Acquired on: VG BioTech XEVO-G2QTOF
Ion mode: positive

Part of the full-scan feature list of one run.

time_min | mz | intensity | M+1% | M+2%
1.41 | 139.002 | 1.6e2 | - | -
2.70 | 163.039 | 4.4e2 | - | -
5.09 | 509.182 | 7.3e1 | - | -
5.23 | 493.194 | 1.3e2 | - | -
5.23 | 494.196 | 1.3e2 | - | -
5.27 | 511.197 | 8.9e2 | - | -
5.27 | 493.175 | 1.9e2 | - | -
5.27 | 529.202 | 8.6e1 | - | -
5.41 | 510.178 | 1.7e2 | - | -
5.42 | 509.186 | 4.9e2 | - | -
5.48 | 509.180 | 2.3e2 | - | -
5.48 | 511.184 | 6.5e1 | - | -
5.80 | 529.226 | 1.6e2 | - | -
5.87 | 483.211 | 9.7e1 | - | -
7.69 | 475.182 | 1.8e2 | - | -
7.70 | 511.197 | 2.2e3 | 30 | -
7.71 | 493.186 | 1.0e3 | 36 | -
7.71 | 549.156 | 2.5e2 | - | -
7.71 | 429.166 | 4.3e1 | - | -
7.71 | 433.151 | 3.7e1 | - | -
7.71 | 494.181 | 2.9e2 | - | -
7.72 | 476.181 | 1.2e2 | - | -
13.08 | 113.969 | 2.5e1 | - | -
